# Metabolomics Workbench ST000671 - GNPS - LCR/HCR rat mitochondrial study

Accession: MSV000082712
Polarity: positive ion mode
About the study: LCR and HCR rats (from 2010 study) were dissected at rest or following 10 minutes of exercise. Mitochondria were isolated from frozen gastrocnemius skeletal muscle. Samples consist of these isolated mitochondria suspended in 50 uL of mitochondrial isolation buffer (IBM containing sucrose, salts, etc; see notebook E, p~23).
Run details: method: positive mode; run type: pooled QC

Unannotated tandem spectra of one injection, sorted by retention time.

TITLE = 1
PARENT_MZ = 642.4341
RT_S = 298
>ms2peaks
642.4410: 34% / 625.4044: 100% / 607.3965: 6% / 505.3673: 5% / 105.0698: 10%

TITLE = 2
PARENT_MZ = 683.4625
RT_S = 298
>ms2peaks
683.4609: 100% / 59.0625: 7%

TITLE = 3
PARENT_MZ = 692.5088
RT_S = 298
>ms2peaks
277.2165: 100%

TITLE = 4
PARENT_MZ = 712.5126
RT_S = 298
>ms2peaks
712.5078: 100% / 523.4690: 15% / 489.3103: 6% / 401.2799: 3% / 401.2553: 7% / 88.1097: 3%

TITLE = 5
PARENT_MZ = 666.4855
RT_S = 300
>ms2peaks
649.4388: 100% / 649.4077: 20% / 649.3821: 13% / 278.2227: 4% / 133.0869: 11%

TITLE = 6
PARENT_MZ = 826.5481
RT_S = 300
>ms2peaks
826.5443: 100% / 808.5962: 14% / 808.5111: 2% / 808.4798: 5% / 807.5436: 3% / 790.5539: 6% / 790.5259: 2% / 767.4658: 2%
766.5197: 2% / 685.5294: 2% / 685.4906: 2% / 667.5048: 2% / 549.4843: 3% / 184.0760: 14%

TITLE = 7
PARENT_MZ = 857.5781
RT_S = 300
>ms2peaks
857.5654: 100% / 848.4935: 2% / 839.5853: 9% / 799.5757: 6% / 799.5518: 6% / 698.4816: 2% / 518.4836: 3% / 517.4830: 5%
184.0766: 3%

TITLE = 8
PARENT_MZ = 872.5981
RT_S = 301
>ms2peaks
872.5901: 100% / 814.5521: 15% / 809.6968: 2% / 785.4916: 12% / 687.4931: 3% / 184.0696: 9%

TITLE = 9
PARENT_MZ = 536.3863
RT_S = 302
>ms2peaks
536.3881: 100% / 277.2116: 10% / 205.1612: 4%

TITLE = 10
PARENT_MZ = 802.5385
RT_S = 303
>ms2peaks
802.5307: 100% / 784.5812: 30% / 768.5392: 2% / 758.4754: 1% / 185.0792: 1% / 184.0718: 15%

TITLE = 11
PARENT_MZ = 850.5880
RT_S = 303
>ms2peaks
850.5977: 100% / 832.6205: 2% / 832.5809: 35% / 773.4851: 3% / 665.5272: 11% / 665.4991: 9% / 184.0738: 9%

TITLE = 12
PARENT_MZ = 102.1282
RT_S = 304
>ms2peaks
102.1298: 100% / 60.0843: 17% / 60.0477: 30% / 58.0677: 1%

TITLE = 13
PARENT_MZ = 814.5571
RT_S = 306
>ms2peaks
814.5545: 100% / 797.5070: 1% / 796.5434: 13% / 796.5082: 1% / 780.5670: 10% / 779.5405: 2% / 778.5396: 2% / 778.5112: 1%
646.4107: 4% / 565.3652: 1% / 361.2604: 1% / 354.1321: 1% / 222.0834: 1% / 184.0741: 19%

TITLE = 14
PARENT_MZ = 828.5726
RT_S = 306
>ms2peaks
828.5701: 100% / 810.5992: 26% / 810.5245: 5% / 785.4874: 4% / 785.4478: 7% / 769.4525: 5% / 645.5026: 13% / 645.4670: 3%
184.0744: 7%

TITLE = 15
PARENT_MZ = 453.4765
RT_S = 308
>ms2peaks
453.4722: 100% / 88.1116: 5%

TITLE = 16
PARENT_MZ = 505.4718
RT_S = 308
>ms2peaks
505.4735: 100% / 432.3818: 17% / 366.3416: 2% / 123.1239: 4%

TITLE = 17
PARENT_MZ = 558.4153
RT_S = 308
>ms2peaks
558.4199: 100% / 429.2718: 10% / 429.2607: 5% / 317.1360: 53% / 233.1898: 6% / 151.0748: 13% / 121.0661: 4% / 100.1161: 3%

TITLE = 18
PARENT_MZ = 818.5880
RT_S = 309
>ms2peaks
818.5906: 100% / 801.5779: 4% / 800.5776: 33% / 800.5323: 2% / 784.5851: 30% / 782.5983: 3% / 782.5628: 1% / 759.4523: 19%
635.4708: 6% / 635.4446: 5% / 623.5057: 27% / 385.2762: 1% / 247.1967: 2% / 184.0719: 30%

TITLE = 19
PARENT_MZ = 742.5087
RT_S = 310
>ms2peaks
742.5133: 43% / 601.5182: 100% / 184.0645: 6% / 133.0893: 5%

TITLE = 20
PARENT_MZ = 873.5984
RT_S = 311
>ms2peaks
873.5991: 76% / 855.5125: 100%

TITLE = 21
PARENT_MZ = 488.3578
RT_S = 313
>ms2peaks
488.3575: 100% / 471.3282: 47% / 359.2018: 31% / 277.2164: 7% / 233.1820: 3% / 165.0963: 3% / 89.0657: 3%

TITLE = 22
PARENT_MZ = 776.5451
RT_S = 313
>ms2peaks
758.5440: 22% / 758.5129: 34% / 742.5533: 100% / 742.5198: 61% / 618.3997: 51% / 618.3892: 20% / 617.5189: 83% / 617.4953: 30%
601.5255: 80% / 601.4987: 50% / 599.4984: 50% / 495.4189: 18% / 277.2211: 27% / 184.0723: 86%

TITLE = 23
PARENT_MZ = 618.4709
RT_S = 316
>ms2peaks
618.4669: 100% / 184.0773: 5%

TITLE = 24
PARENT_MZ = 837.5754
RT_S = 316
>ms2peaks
837.5814: 58% / 820.5867: 100% / 819.5621: 60% / 779.5457: 73% / 651.5543: 27% / 494.4039: 47%

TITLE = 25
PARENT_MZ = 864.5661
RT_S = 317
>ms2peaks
864.5786: 100% / 846.5554: 14% / 830.5618: 4% / 828.5527: 1% / 805.4990: 2% / 776.4892: 6% / 681.5049: 8% / 647.4967: 8%
593.4085: 2% / 184.0758: 4% / 131.0725: 1%

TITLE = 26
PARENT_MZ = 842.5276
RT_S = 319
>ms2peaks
842.5167: 21% / 825.5845: 7% / 824.6196: 7% / 824.5779: 100% / 808.5820: 21% / 808.5473: 41% / 783.4894: 27% / 783.4527: 92%
783.4135: 20% / 782.5386: 34% / 755.5269: 20% / 659.4637: 100% / 184.0732: 83% / 177.1158: 34%

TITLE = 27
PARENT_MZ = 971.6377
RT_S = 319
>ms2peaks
971.6328: 100% / 307.2639: 6%

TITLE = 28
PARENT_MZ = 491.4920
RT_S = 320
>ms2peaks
491.4940: 100% / 474.4580: 3% / 101.1133: 25% / 100.1126: 65% / 83.0916: 5% / 58.0710: 4%

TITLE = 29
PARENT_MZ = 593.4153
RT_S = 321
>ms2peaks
593.4206: 100% / 494.6093: 12% / 369.5217: 9%

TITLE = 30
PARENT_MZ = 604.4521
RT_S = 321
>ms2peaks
604.4595: 100% / 263.2029: 10% / 177.0930: 2% / 133.0666: 7%

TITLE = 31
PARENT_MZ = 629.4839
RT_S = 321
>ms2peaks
629.4866: 100% / 406.2714: 68% / 293.1382: 5% / 159.0793: 14%

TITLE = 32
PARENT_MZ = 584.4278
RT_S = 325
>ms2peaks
584.4347: 100% / 317.2087: 17% / 263.1980: 11%

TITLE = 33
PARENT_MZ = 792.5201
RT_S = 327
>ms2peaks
792.5295: 100% / 775.5544: 3% / 774.5447: 5% / 733.4122: 3% / 651.5308: 6% / 650.5366: 3% / 607.5219: 3% / 603.5305: 12%
602.5173: 5% / 408.2512: 3% / 392.2949: 3% / 385.2747: 31% / 310.2763: 8% / 184.0729: 3%

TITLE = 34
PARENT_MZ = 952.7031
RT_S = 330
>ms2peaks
952.7082: 100% / 935.6802: 16% / 892.4380: 9% / 609.3295: 10% / 520.5068: 10%

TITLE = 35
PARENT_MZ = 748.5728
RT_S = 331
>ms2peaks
748.5729: 100% / 731.5425: 26% / 675.4578: 5% / 607.4832: 9% / 493.3976: 14% / 381.2743: 2% / 364.2589: 12% / 217.1948: 1%

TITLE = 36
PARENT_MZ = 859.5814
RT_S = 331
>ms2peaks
859.5773: 100% / 625.5326: 3% / 283.0174: 9% / 100.1125: 1%

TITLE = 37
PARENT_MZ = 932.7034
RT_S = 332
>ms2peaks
932.7072: 100% / 870.5439: 3% / 651.5349: 1% / 613.5092: 9% / 277.2157: 2% / 121.0675: 1%

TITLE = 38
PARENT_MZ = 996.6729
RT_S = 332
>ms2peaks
996.6770: 100% / 979.6422: 12% / 961.6490: 1% / 936.5538: 1% / 776.5519: 1% / 653.3844: 2% / 653.3650: 10% / 624.4997: 1%
623.5080: 1% / 519.4919: 1% / 327.2877: 16% / 277.2174: 1%

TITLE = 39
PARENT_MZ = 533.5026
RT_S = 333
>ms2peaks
533.5045: 100% / 516.4179: 2% / 516.3587: 7% / 460.4381: 1% / 460.4152: 12% / 404.2266: 4% / 278.2241: 4% / 277.2117: 1%
234.1864: 2% / 134.0902: 1% / 123.1180: 2%

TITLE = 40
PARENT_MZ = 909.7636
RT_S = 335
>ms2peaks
909.7702: 8% / 519.4891: 100%

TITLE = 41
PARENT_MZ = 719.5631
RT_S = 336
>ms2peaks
719.5676: 100% / 463.2572: 5% / 273.2223: 2% / 184.0728: 23% / 133.0946: 3%

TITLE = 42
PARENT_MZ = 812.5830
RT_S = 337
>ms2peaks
803.5165: 7% / 795.4909: 7% / 778.5659: 5% / 777.5845: 12% / 777.5609: 9% / 754.5363: 100% / 753.5961: 5% / 752.5349: 5%
752.5071: 11% / 671.5280: 14% / 671.4948: 72% / 627.5258: 17% / 626.5162: 23% / 184.0742: 32%

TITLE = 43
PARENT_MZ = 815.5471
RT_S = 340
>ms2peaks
815.5533: 100% / 797.5202: 3% / 757.5673: 24% / 757.5162: 2% / 752.5405: 4% / 674.5050: 4% / 632.4800: 10% / 611.3915: 3%
532.3911: 4% / 184.0741: 5% / 165.0814: 4%

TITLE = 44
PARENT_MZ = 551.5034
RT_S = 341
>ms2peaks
551.4975: 100% / 491.2070: 5% / 383.1326: 3% / 273.1834: 1%

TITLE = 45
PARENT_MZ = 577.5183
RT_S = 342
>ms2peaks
577.5181: 100% / 560.3836: 17% / 448.2786: 1% / 448.2574: 2% / 322.2394: 1% / 278.2201: 2% / 277.2148: 1% / 266.1743: 1%
265.2572: 1% / 239.2352: 1% / 234.1948: 1% / 233.1901: 1% / 177.1111: 1% / 133.0874: 2%

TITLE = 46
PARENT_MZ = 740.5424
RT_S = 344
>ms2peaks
740.5504: 100% / 731.8953: 3% / 723.4905: 4% / 599.5065: 13% / 599.4918: 4% / 551.5065: 26% / 184.0712: 3% / 88.1142: 6%

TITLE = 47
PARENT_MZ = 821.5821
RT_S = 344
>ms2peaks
821.5801: 100% / 804.5369: 6% / 621.5255: 11% / 185.0798: 2% / 184.0732: 17% / 131.0682: 1%

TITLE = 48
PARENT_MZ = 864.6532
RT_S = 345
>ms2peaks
864.6423: 78% / 847.5624: 100% / 846.5991: 6% / 846.5505: 18% / 806.5640: 76% / 652.5538: 10% / 652.5258: 23% / 651.5502: 14%
604.5419: 29% / 184.0756: 9%

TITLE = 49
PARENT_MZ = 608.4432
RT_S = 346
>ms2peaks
608.4467: 100% / 121.0662: 1% / 57.0756: 1%

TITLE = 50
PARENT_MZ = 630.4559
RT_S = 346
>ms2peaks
630.4581: 100% / 531.4175: 21% / 277.2238: 8% / 73.0267: 2%

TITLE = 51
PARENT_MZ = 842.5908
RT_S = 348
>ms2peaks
842.5818: 100% / 830.5571: 3% / 825.4269: 13% / 824.5765: 21% / 808.5851: 5% / 705.4109: 3% / 674.4496: 4% / 669.3724: 4%
651.5409: 9% / 633.3585: 7% / 559.3099: 3% / 475.2873: 2% / 351.1654: 8% / 184.0736: 28%

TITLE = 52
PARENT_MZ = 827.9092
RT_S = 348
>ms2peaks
809.5854: 100% / 807.5632: 11% / 802.5496: 6% / 787.4520: 5% / 780.5667: 8% / 769.5568: 21% / 768.4337: 11% / 652.5493: 13%
644.4944: 7% / 626.5054: 14% / 295.2576: 5% / 185.0736: 11% / 184.0744: 66% / 166.0608: 6%

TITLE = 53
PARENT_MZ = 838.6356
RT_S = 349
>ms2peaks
780.5530: 71% / 697.5164: 5% / 653.5404: 100% / 652.5366: 40% / 651.5319: 13% / 184.0733: 10%

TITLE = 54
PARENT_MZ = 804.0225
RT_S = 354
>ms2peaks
784.5824: 8% / 783.5560: 31% / 782.5552: 7% / 782.5330: 7% / 780.5720: 25% / 745.5742: 7% / 745.4708: 100% / 744.4687: 85%
648.5043: 52% / 621.4822: 23% / 620.4777: 69% / 603.5391: 30% / 599.4967: 13% / 184.0727: 83%

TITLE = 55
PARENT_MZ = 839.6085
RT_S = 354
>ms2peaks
698.5211: 19% / 654.5516: 100% / 653.5486: 15%

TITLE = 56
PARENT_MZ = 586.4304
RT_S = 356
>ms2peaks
586.4299: 100% / 465.7979: 5% / 321.2416: 2% / 113.1345: 2% / 103.0395: 2% / 57.0715: 4%

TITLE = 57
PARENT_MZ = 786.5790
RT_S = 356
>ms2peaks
786.5825: 100% / 782.5643: 1% / 768.5392: 1% / 743.4992: 1% / 743.4577: 1% / 645.4820: 4% / 627.5414: 1% / 601.5193: 1%
187.0807: 1% / 186.0783: 4% / 185.0766: 4% / 184.0734: 11%

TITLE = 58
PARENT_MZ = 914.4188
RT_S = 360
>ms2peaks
914.4270: 25% / 869.3665: 100% / 856.6118: 83% / 856.5611: 12%

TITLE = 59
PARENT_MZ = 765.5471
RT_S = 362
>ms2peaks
624.5059: 100% / 623.4976: 11%

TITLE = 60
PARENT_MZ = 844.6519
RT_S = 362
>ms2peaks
844.6484: 76% / 785.4511: 100% / 661.4698: 8% / 628.5334: 4% / 184.0726: 11%

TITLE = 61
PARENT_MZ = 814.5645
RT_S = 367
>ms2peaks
814.5638: 98% / 806.5676: 100% / 673.5141: 12% / 629.5496: 30% / 283.2631: 9% / 184.0729: 17%

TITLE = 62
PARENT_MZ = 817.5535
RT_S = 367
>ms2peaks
810.5646: 7% / 809.5880: 9% / 808.5649: 12% / 807.5690: 17% / 806.5631: 100% / 769.4697: 16% / 759.5713: 8% / 759.5496: 4%
646.4802: 4% / 645.4846: 14% / 550.3281: 6% / 184.0721: 19%

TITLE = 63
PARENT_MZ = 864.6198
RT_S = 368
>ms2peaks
864.6222: 19% / 806.5656: 100% / 184.0734: 11%

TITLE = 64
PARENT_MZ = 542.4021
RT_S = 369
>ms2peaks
542.4076: 100% / 507.3511: 7% / 507.3225: 2% / 253.0450: 2% / 224.9965: 6% / 57.0719: 3%

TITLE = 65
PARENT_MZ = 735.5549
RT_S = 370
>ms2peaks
735.5634: 100% / 594.4819: 1% / 386.2784: 4% / 385.2767: 4% / 351.2486: 1% / 350.2390: 3% / 265.2567: 1% / 187.0885: 1%
186.0774: 4% / 185.0764: 5% / 184.0734: 12% / 125.0024: 1%

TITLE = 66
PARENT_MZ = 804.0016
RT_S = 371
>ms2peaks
784.5795: 17% / 784.5452: 4% / 783.5775: 90% / 782.5670: 100% / 758.5777: 7% / 745.4707: 66% / 662.5121: 8% / 621.4832: 66%
599.4925: 7% / 185.0737: 5% / 184.0730: 46%

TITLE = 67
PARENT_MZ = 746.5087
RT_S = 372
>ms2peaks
746.5109: 100% / 728.5085: 4% / 605.5187: 2% / 605.5049: 1% / 605.4868: 6% / 506.2744: 2% / 385.2748: 17% / 383.2579: 30%
364.2607: 13% / 362.2452: 8% / 184.0720: 9%

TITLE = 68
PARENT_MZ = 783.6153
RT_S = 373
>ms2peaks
781.0685: 5% / 185.0764: 30% / 184.0734: 100% / 125.0007: 7%

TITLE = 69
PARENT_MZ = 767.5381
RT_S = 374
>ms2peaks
767.5269: 100% / 759.5700: 16% / 758.5659: 27% / 626.5139: 81% / 625.5081: 23% / 624.5062: 16% / 579.5389: 5% / 184.0727: 6%

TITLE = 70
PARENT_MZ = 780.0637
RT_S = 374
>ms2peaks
760.5964: 8% / 760.5659: 19% / 759.6142: 4% / 759.5730: 100% / 758.5706: 100% / 721.4776: 50% / 597.4918: 45% / 579.5487: 9%
575.5065: 13% / 185.0789: 5% / 184.0740: 46%

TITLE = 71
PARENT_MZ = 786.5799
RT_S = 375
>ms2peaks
786.5835: 100% / 784.0835: 1% / 645.4884: 1% / 187.0800: 1% / 186.0777: 5% / 185.0768: 6% / 184.0733: 14%

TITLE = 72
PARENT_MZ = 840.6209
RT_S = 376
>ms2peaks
840.6273: 17% / 823.5531: 5% / 782.5669: 100% / 699.5346: 55% / 655.5661: 82% / 184.0727: 18%

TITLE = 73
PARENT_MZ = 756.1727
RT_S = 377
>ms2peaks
184.0735: 100% / 124.9956: 14%

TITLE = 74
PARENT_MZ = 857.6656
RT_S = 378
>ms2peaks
797.5149: 10% / 758.5684: 100% / 738.4479: 7% / 579.5330: 5% / 184.0719: 11%

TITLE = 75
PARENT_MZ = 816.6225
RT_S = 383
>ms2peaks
808.5821: 7% / 758.5677: 100% / 675.5346: 31% / 631.5642: 7% / 184.0733: 23%

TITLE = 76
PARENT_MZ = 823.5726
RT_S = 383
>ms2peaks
809.5771: 29% / 791.5687: 15% / 764.5035: 29% / 764.4733: 12% / 764.4543: 40% / 599.5140: 26% / 599.4937: 16% / 569.3405: 6%
387.2844: 5% / 386.2796: 10% / 186.0770: 21% / 185.0744: 30% / 184.0738: 100% / 162.9504: 5%

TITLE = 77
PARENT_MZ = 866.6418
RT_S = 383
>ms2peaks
808.5849: 100% / 184.0733: 17%

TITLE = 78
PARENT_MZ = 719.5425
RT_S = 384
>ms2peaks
719.5386: 60% / 604.5355: 7% / 578.5161: 88% / 577.5079: 29% / 576.5047: 17% / 575.5051: 7% / 185.0795: 10% / 184.0735: 100%
124.9987: 4%

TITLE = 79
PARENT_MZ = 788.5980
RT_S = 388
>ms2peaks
788.5963: 100% / 745.4845: 6% / 743.4464: 2% / 729.5100: 4% / 647.5034: 16% / 603.5482: 5% / 603.5248: 4% / 186.0799: 2%
185.0800: 6% / 184.0741: 14%

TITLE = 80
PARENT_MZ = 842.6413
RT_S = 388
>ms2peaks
842.6379: 21% / 784.5845: 100% / 783.4828: 12% / 659.5031: 8% / 184.0733: 15%

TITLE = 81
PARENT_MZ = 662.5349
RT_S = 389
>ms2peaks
662.5302: 100% / 645.5214: 4% / 533.3815: 3% / 307.2634: 63% / 277.2139: 4%

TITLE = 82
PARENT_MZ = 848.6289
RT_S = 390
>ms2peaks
848.6240: 60% / 790.5681: 100% / 788.4870: 7% / 788.4670: 12% / 749.5243: 27% / 748.5278: 5% / 608.5065: 7% / 386.2833: 5%
364.2608: 6% / 184.0740: 18%

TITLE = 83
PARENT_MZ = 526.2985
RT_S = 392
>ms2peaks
526.2992: 76% / 385.2769: 100%

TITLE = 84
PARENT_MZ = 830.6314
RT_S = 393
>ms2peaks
772.5871: 98% / 771.4848: 100% / 770.5140: 12% / 770.4805: 26% / 731.6083: 6% / 647.4999: 93% / 545.4467: 6% / 184.0733: 49%

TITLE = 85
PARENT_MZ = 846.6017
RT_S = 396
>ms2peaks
846.6138: 100% / 786.4739: 54% / 764.5527: 3% / 759.5733: 3% / 743.4353: 3% / 367.1964: 3% / 184.0728: 9%

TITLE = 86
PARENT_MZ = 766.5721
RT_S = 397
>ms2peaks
625.5181: 100% / 341.3048: 9% / 184.0730: 17%

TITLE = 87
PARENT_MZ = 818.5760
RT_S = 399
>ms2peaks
760.5840: 100% / 759.4949: 5% / 677.5491: 8% / 635.4971: 6% / 184.0737: 31%

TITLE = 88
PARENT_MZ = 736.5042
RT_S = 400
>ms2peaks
736.4949: 6% / 526.2849: 5% / 385.2747: 8% / 186.0775: 8% / 185.0766: 28% / 184.0736: 100%

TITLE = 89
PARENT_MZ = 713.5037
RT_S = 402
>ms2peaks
713.5025: 100% / 603.4140: 12% / 568.3380: 38% / 283.2554: 20% / 277.2146: 6% / 184.0735: 35% / 166.0582: 2%

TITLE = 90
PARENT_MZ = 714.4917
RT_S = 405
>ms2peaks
714.5023: 89% / 664.4634: 45% / 664.4350: 13% / 647.4152: 17% / 623.5315: 38% / 526.3096: 16% / 526.2881: 82% / 526.2538: 8%
385.2763: 100% / 283.2725: 11% / 277.2104: 11% / 256.2681: 22% / 184.0754: 12% / 133.0848: 6%

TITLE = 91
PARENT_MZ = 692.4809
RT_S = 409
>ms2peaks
692.4899: 100% / 623.5155: 4% / 620.4224: 31% / 603.4065: 9% / 526.2857: 28% / 385.2731: 69% / 283.2678: 12% / 185.0726: 5%
184.0725: 16%
